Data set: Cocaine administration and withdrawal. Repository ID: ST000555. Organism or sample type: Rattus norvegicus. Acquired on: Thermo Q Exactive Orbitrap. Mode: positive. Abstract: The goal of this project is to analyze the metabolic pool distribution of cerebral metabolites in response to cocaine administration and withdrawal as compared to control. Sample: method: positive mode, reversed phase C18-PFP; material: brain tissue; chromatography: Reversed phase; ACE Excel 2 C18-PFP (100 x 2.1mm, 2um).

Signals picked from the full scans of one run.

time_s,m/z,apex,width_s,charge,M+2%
31,154.8,8.7e4,4,-,-
32,184.2,4.8e4,4,-,-
32,287.1,4.4e4,3,-,-
32,590.6,3.1e4,4,-,-
32,308.2,8.3e4,4,-,-
32,516.0,7.7e4,3,-,-
32,401.6,7.7e4,3,-,-
32,414.5,4.7e4,4,-,-
32,418.8,3.5e4,3,-,-
32,555.4,3.3e4,3,-,-
33,304.7,1.3e5,4,-,-
33,181.0,1.1e5,4,-,-
33,120.2,9.5e4,4,-,-
33,194.8,7.3e4,3,-,-
33,515.0,7.1e4,3,-,-
33,416.7,6.8e4,3,-,-
33,473.6,6.3e4,3,-,-
33,251.1,6.3e4,4,-,-
33,231.1,4.8e4,4,-,-
33,514.0,4.7e4,4,-,-
33,430.6,4.7e4,3,-,-
33,516.5,4.1e4,2,-,-
33,650.1,3.8e4,4,-,-
33,587.5,3.7e4,2,-,-
33,487.4,3.6e4,3,-,-
33,249.9,3.4e4,4,-,-
33,288.9,3.2e4,4,-,-
33,451.2,3.0e4,3,-,-
33,579.2,3.0e4,3,-,-
33,567.1,3.0e4,4,-,-
33,174.1,3.0e4,4,-,-
33,400.0,9.5e4,2,-,-
33,444.9,7.5e4,2,-,-
33,248.9,7.4e4,4,-,-
33,265.1,7.2e4,3,-,-
33,403.4,6.5e4,2,-,-
33,422.4,6.4e4,2,-,-
33,262.7,6.1e4,3,-,-
33,306.5,6.1e4,3,-,-
33,247.9,5.6e4,3,-,-
